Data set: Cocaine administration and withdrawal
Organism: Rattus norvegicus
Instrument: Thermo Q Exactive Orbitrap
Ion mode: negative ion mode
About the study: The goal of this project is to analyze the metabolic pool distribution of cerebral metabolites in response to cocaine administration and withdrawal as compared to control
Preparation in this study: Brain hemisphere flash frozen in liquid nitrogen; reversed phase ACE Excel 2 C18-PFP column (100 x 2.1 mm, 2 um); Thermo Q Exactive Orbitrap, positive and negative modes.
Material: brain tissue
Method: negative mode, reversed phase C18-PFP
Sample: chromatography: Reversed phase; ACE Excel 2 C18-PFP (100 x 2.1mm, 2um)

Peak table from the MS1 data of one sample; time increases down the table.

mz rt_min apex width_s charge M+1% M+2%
828.8 5.64 1.9e4 2 - - -
840.2 5.64 1.5e4 2 - - -
870.2 5.64 1.5e4 2 - - -
945.7 5.64 1.5e4 2 - - -
762.6 5.64 1.4e4 3 - - -
424.6 5.64 1.4e4 2 - - -
891.6 5.64 1.2e4 4 - - -
461.5 5.64 1.1e4 2 - - -
677.6 5.64 1.1e4 2 - - -
911.6 5.64 1.1e4 3 - - -
326.3 5.64 1.0e4 3 - - -
943.8 5.64 9.2e3 4 - - -
936.5 5.64 8.9e3 4 - - -
651.3 5.64 8.5e3 4 - - -
676.5 5.64 7.6e3 4 - - -
551.7 5.64 7.0e3 3 - - -
999.7 5.64 6.3e3 5 - - -
429.2 5.64 6.0e3 6 - - -
993.2 5.65 2.4e4 3 - - -
387.3 5.65 1.8e4 2 - - -
621.5 5.65 1.5e4 3 - - -
978.8 5.65 1.4e4 4 - - -
914.5 5.65 1.3e4 5 - - -
674.6 5.65 1.3e4 3 - - -
671.4 5.65 9.2e3 3 - - -
502.3 5.66 5.0e4 2 1 20 -
717.7 5.66 3.7e4 3 - - -
772.0 5.66 3.3e4 6 1 51 -
619.8 5.66 2.1e4 3 - - -
933.3 5.66 1.7e4 3 1 20 -
810.6 5.66 1.5e4 3 - - -
712.8 5.66 1.4e4 2 - - -
121.0 5.66 1.3e4 16 - - -
585.2 5.66 1.1e4 3 - - -
673.5 5.66 1.1e4 3 - - -
668.6 5.66 1.1e4 4 - - -
641.8 5.66 1.1e4 4 - - -
702.6 5.66 1.1e4 2 - - -
942.3 5.66 1.1e4 4 - - -
543.8 5.66 2.8e4 3 1 34 28
854.7 5.66 2.5e4 4 1 69 -
979.5 5.66 2.2e4 3 - - -
271.3 5.66 1.9e4 2 - - -
690.6 5.66 1.7e4 2 1 40 -
643.6 5.66 1.2e4 7 - - -
474.4 5.66 1.1e4 5 - - -
913.4 5.66 1.1e4 5 - - -
270.4 5.66 1.0e4 2 - - -
628.4 5.66 1.0e4 6 - - -
506.5 5.66 8.2e3 4 - - -
770.6 5.66 6.8e3 5 - - -
264.2 5.66 6.1e3 5 - - -
763.4 5.66 6.0e3 5 - - -
256.4 5.67 3.1e4 4 - - -
986.7 5.67 2.5e4 2 1 49 -
583.9 5.67 2.1e4 2 - - -
834.6 5.67 1.3e4 2 - - -
113.0 5.67 1.3e4 5 - - -
912.1 5.67 1.2e4 2 - - -
456.4 5.67 1.2e4 2 - - -
399.2 5.67 1.0e4 3 - - -
820.2 5.67 9.5e3 4 - - -
640.9 5.67 9.2e3 2 - - -
475.5 5.67 8.7e3 1 - - -
976.5 5.67 8.6e3 4 - - -
656.2 5.67 8.3e3 5 - - -
997.3 5.67 6.8e3 3 - - -
135.0 5.67 6.1e3 2 - - -
893.1 5.67 5.9e3 4 - - -
971.3 5.67 3.0e4 3 - - -
931.4 5.67 2.5e4 2 1 64 -
329.2 5.67 2.1e4 4 - - -
964.3 5.67 1.3e4 5 - - -
627.4 5.67 1.3e4 5 - - -
411.4 5.67 1.1e4 5 - - -
955.4 5.67 9.5e3 3 - - -
637.5 5.68 4.1e4 3 - - -
945.2 5.68 2.5e4 3 1 78 -
604.8 5.68 2.2e4 3 - - -
690.5 5.68 2.1e4 5 - - -
343.2 5.68 1.9e4 3 - - -
992.9 5.68 1.2e4 3 - - -
520.5 5.68 1.1e4 2 - - -
596.2 5.68 9.9e3 3 - - -
784.5 5.68 8.9e3 5 - - -
962.9 5.68 8.5e3 5 - - -
675.6 5.68 6.7e3 3 - - -
407.3 5.69 5.4e4 2 1 27 -
886.7 5.69 4.9e4 3 - - -
945.6 5.69 4.3e4 3 1 46 -
535.8 5.69 4.2e4 2 - - -
575.5 5.69 2.2e4 3 - - -
953.5 5.69 1.8e4 4 - - -
944.6 5.69 1.6e4 3 - - -
967.4 5.69 1.4e4 5 - - -
709.9 5.69 1.4e4 5 - - -
822.6 5.69 1.3e4 3 1 75 -
714.5 5.69 9.5e3 5 - - -
988.1 5.69 8.7e3 3 - - -
357.3 5.69 7.2e3 4 - - -
167.1 5.69 6.3e3 10 - - -
783.2 5.69 6.2e3 4 - - -
327.4 5.69 3.3e4 2 - - -
846.6 5.69 3.3e4 4 - - -
850.7 5.69 2.1e4 7 - - -
328.5 5.69 1.3e4 3 - - -
639.2 5.69 1.3e4 3 1 44 -
906.9 5.69 1.1e4 2 - - -
819.2 5.69 8.2e3 4 - - -
938.1 5.69 6.8e3 6 - - -
552.4 5.69 6.5e3 5 - - -
425.5 5.69 6.1e3 7 - - -
775.7 5.69 5.9e3 3 - - -
611.2 5.69 5.8e3 3 - - -
687.6 5.70 2.5e4 3 - - -
899.1 5.70 2.1e4 3 - - -
915.5 5.70 2.0e4 2 - - -
579.6 5.70 1.8e4 2 - - -
638.1 5.70 1.6e4 5 - - -
686.4 5.70 1.5e4 4 - - -
433.3 5.70 1.1e4 4 - - -
952.5 5.70 1.1e4 3 - - -
339.3 5.70 9.6e3 4 - - -
663.8 5.70 9.2e3 3 - - -
927.4 5.70 7.5e3 4 - - -
919.0 5.70 7.2e3 2 - - -
890.2 5.71 3.7e4 3 1 79 -
868.8 5.71 2.6e4 5 1 78 -
837.6 5.71 1.8e4 5 1 48 -
896.3 5.71 1.8e4 4 - - -
930.2 5.71 1.3e4 3 - - -
840.4 5.71 1.1e4 3 1 69 -
542.3 5.71 1.1e4 3 - - -
750.6 5.71 9.3e3 1 - - -
881.7 5.71 8.9e3 2 - - -
830.5 5.71 7.6e3 3 - - -
954.5 5.71 7.4e3 4 - - -
245.3 5.72 3.4e4 2 1 29 14
899.5 5.72 2.8e4 2 - - -
916.2 5.72 2.5e4 6 - - -
857.5 5.72 2.3e4 8 1 87 -
897.1 5.72 1.8e4 2 - - -
810.9 5.72 1.6e4 2 - - -
972.6 5.72 1.4e4 3 - - -
878.4 5.72 1.4e4 5 - - -
903.9 5.72 1.3e4 3 - - -
205.1 5.72 1.3e4 2 - - -
593.3 5.72 1.0e4 5 - - -
944.2 5.72 1.0e4 3 - - -
942.1 5.72 9.4e3 2 - - -
270.4 5.72 7.4e3 2 - - -
657.3 5.72 6.8e3 5 - - -
786.1 5.72 6.3e3 3 - - -
263.2 5.72 5.7e3 3 - - -
368.9 5.72 1.7e4 2 - - -
584.5 5.72 1.0e4 4 - - -
626.9 5.72 8.7e3 5 - - -
343.5 5.72 8.0e3 2 - - -
336.4 5.73 2.7e4 5 - - -
809.9 5.73 1.5e4 5 - - -
199.2 5.73 1.4e4 6 - - -
313.1 5.73 1.2e4 4 - - -
342.6 5.73 9.9e3 2 - - -
598.3 5.73 8.7e3 2 - - -
643.0 5.73 8.0e3 4 - - -
924.8 5.73 7.8e3 3 - - -
597.3 5.73 7.1e3 6 - - -
952.0 5.73 5.9e3 2 - - -
790.5 5.74 2.0e4 4 - - -
854.0 5.74 1.7e4 6 - - -
385.4 5.74 1.7e4 2 - - -
740.6 5.74 1.3e4 2 - - -
818.9 5.74 1.2e4 6 - - -
577.2 5.74 9.5e3 5 - - -
918.5 5.74 9.0e3 3 - - -
655.3 5.74 8.6e3 8 - - -
440.6 5.74 6.8e3 2 - - -
251.3 5.74 4.8e4 4 1 21 -
543.6 5.74 3.4e4 3 1 46 -
401.0 5.74 2.1e4 2 - - -
376.2 5.74 1.6e4 2 - - -
732.8 5.74 1.3e4 2 - - -
381.3 5.74 1.1e4 5 - - -
546.5 5.74 8.5e3 5 - - -
394.1 5.74 6.8e3 4 - - -
575.8 5.75 3.0e4 3 - - -
574.3 5.75 2.2e4 3 1 41 -
275.3 5.75 2.1e4 2 - - -
807.9 5.75 1.5e4 2 - - -
185.1 5.75 1.4e4 8 - - -
819.7 5.75 1.1e4 3 - - -
652.9 5.75 9.3e3 6 - - -
616.1 5.75 7.7e3 3 - - -
743.8 5.75 7.3e3 4 - - -
623.5 5.75 5.8e3 3 - - -
349.1 5.76 4.7e4 3 - - -
588.3 5.76 4.4e4 2 - - -
347.4 5.76 3.3e4 5 - - -
562.8 5.76 3.1e4 4 - - -
395.1 5.76 2.1e4 2 - - -
